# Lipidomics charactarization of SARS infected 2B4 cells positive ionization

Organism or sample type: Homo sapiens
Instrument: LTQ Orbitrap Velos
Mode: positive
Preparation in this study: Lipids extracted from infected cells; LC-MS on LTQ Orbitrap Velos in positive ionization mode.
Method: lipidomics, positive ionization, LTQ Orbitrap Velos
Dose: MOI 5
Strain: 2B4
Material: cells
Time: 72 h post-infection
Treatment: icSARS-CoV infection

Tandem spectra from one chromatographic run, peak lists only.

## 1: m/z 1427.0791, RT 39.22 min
[721.5547,100]
[706.6342,85]
[720.5388,67]
[904.6707,63]
[722.6371,51]
[707.6282,39]
[905.6160,38]
[705.6859,35]
[903.7308,35]
[735.5876,30]
[734.5488,7]
[1368.0754,7]
[723.7352,6]
[1172.9489,4]

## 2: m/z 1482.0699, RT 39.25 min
[762.7190,100]
[722.6412,89]
[760.5938,79]
[723.6110,71]
[759.6740,65]
[775.6937,61]
[721.6936,60]
[716.6146,57]
[747.7099,47]
[959.6631,45]
[720.6157,42]
[734.5789,42]
[774.6278,42]
[792.7212,41]

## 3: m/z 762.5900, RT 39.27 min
[184.0179,100]
[577.5383,18]
[185.0148,15]
[186.0076,12]
[621.5061,10]
[744.6081,5]
[719.4357,3]
[187.0087,3]
[377.3131,2]
[376.2242,2]
[607.5829,2]
[703.5915,1]

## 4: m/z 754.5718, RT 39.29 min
[695.4647,100]
[184.0121,75]
[613.5364,20]
[571.4727,18]
[599.5935,3]
[696.5870,2]
[612.6591,1]
[468.2715,1]
[754.5714,1]

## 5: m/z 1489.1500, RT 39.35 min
[784.6094,100]
[967.6781,88]
[705.6094,49]
[798.6456,9]
[966.9143,8]
[783.6058,7]
[706.6199,4]
[782.6768,3]
[719.6938,3]
[707.6013,2]
[888.7919,2]
[965.7402,2]
[785.6290,2]
[887.7151,2]

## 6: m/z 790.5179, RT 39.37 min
[649.5128,100]
[184.0299,21]
[605.5748,11]
[650.2356,4]
[550.3627,3]

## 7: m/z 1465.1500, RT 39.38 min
[759.5702,100]
[942.6489,70]
[943.6478,66]
[706.5808,62]
[758.5927,61]
[760.5671,48]
[707.5709,43]
[705.6125,34]
[941.6984,33]
[733.5753,27]
[732.6526,26]
[773.5940,11]
[772.6121,7]
[774.6543,5]

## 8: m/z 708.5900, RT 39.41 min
[184.0724,100]
[185.0761,35]
[186.0767,25]
[187.0802,3]
[124.9992,2]

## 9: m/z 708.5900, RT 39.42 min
[184.0081,100]
[185.0036,44]
[186.0046,29]
[690.6008,7]
[187.0057,3]
[528.5250,2]
[546.5603,1]
[262.1854,1]

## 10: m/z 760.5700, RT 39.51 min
[184.0152,100]
[185.0000,27]
[186.0002,10]
[376.2383,2]

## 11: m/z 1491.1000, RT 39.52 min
[759.5467,100]
[732.5429,82]
[733.5592,74]
[758.5780,73]
[785.5645,41]
[784.6604,30]
[786.5692,26]
[968.6876,26]
[969.7167,22]
[706.5805,18]
[707.6469,16]
[773.6571,15]
[705.7028,13]
[1432.0787,12]

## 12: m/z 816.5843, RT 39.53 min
[184.0260,100]
[631.5726,18]
[550.3370,16]
[675.5574,12]
[506.4290,3]
[798.6452,2]
[756.6954,1]
[816.5839,1]

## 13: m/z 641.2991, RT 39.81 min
[624.2185,100]
[267.2383,63]
[340.0101,21]
[585.4178,19]
[584.4097,5]
[622.9440,4]
[249.2205,3]
[624.8568,2]
[529.4584,1]
[570.6094,1]
[355.3347,1]

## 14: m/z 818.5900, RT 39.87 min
[184.0089,100]
[185.0093,21]
[633.6334,16]
[551.3296,11]
[552.4415,6]
[550.3629,5]
[186.0125,4]
[759.5593,3]
[677.6243,2]
[507.4526,2]
[800.6579,2]
[506.4160,1]

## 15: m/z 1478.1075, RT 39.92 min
[758.5569,100]
[720.5443,86]
[746.5422,52]
[732.5285,41]
[772.6068,15]
[734.5513,13]
[1419.1011,8]
[760.6728,6]
[941.6754,5]
[903.6974,4]
[915.5920,3]
[721.1561,3]
[759.5891,3]
[929.6923,3]

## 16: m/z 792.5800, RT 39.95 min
[184.0280,100]
[651.5449,72]
[185.0144,17]
[551.3552,7]
[186.0351,4]
[552.3284,4]
[550.3549,3]
[650.5968,2]
[481.3589,1]
[480.3452,1]
[652.3750,1]

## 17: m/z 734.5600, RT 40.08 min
[184.0061,100]
[184.9887,28]
[186.0070,12]
[716.4665,1]
[350.1841,1]

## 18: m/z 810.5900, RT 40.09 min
[184.0180,100]
[185.0002,13]
[528.1917,5]
[185.9805,3]
[669.5616,3]
[625.5635,2]
[506.2464,2]
[529.3282,1]
[463.2157,1]

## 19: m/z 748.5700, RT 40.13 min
[184.0309,100]
[390.2708,60]
[185.0382,35]
[359.2515,16]
[186.0404,12]
[730.5315,11]
[388.2682,9]
[364.2876,7]
[385.3963,3]
[361.2672,2]
[607.5750,2]

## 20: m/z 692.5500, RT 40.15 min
[184.0199,100]
[185.0112,26]
[185.9882,11]
[636.4998,5]
[451.3019,4]
[551.5138,3]
[452.2990,3]
[692.5418,3]
[482.4056,2]
[450.3079,1]
[481.3191,1]

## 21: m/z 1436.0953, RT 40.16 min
[746.5383,100]
[690.5051,85]
[760.5938,13]
[704.5249,11]
[929.6223,8]
[716.5435,7]
[720.4666,7]
[1377.0238,5]
[873.5701,5]
[747.3263,3]
[732.5956,2]
[775.7084,1]
[734.5875,1]
[691.5426,1]

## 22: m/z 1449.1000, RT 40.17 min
[759.5950,100]
[758.5762,86]
[690.5470,68]
[691.5618,66]
[773.6278,15]
[929.7212,13]
[746.6460,12]
[772.6330,11]
[717.6042,10]
[704.5950,9]
[942.6454,9]
[732.6503,9]
[705.6243,8]
[1390.0193,8]

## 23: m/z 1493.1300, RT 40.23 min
[747.5927,100]
[746.5811,98]
[761.6174,17]
[760.5858,17]
[1434.1442,6]
[930.6438,6]
[929.6427,5]
[773.6060,4]
[720.5637,3]
[734.6148,3]
[759.6027,3]
[748.5706,3]
[772.6404,3]
[721.6125,2]

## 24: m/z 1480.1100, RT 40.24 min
[790.6016,100]
[747.5720,70]
[733.5557,65]
[690.5182,57]
[746.5459,50]
[748.6031,50]
[732.5604,45]
[759.6512,44]
[734.5756,41]
[721.5603,41]
[760.6109,34]
[720.5585,28]
[1421.0704,21]
[758.5743,20]

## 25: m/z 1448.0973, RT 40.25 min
[758.5841,100]
[690.5627,76]
[772.6226,15]
[716.5894,13]
[704.5727,10]
[732.5579,9]
[941.6704,8]
[1389.1270,4]
[873.6077,4]
[759.2648,3]
[746.5732,2]
[691.5391,2]
[450.3806,1]
[702.6163,1]

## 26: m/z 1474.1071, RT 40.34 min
[784.6105,100]
[690.5368,72]
[758.6570,22]
[716.5677,22]
[798.6276,14]
[704.6185,10]
[967.7339,7]
[1415.0673,6]
[783.8158,5]
[691.5961,4]
[873.5996,4]
[772.6869,4]
[730.6634,2]
[732.5555,2]

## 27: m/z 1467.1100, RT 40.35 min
[747.5760,100]
[746.5836,98]
[720.5255,87]
[721.5681,82]
[734.5812,16]
[761.6593,15]
[735.6296,13]
[1408.1555,12]
[760.6639,10]
[930.6541,8]
[904.6293,6]
[929.6866,5]
[748.5946,4]
[903.5803,3]

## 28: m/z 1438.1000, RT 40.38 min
[747.5810,100]
[692.5607,91]
[746.5791,86]
[691.5662,86]
[748.6090,47]
[690.5675,44]
[706.5541,32]
[732.5917,18]
[760.6652,14]
[1379.1331,12]
[718.6490,12]
[705.5704,12]
[761.7250,12]
[929.7054,8]

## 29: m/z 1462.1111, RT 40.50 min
[716.5535,100]
[746.5739,96]
[772.5545,42]
[690.5372,31]
[730.5526,12]
[760.5729,12]
[929.6617,8]
[1403.0249,8]
[899.6404,6]
[704.5580,6]
[786.6310,5]
[758.5258,4]
[955.7219,3]
[873.6454,3]

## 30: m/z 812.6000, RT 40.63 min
[184.0047,100]
[184.9944,23]
[627.5423,19]
[753.4950,15]
[185.9954,6]
[769.5055,4]
[671.5208,4]
[794.5814,3]
[605.5500,2]
[492.4382,2]
[207.9338,1]
[529.2846,1]
[725.5156,1]
[714.5739,1]
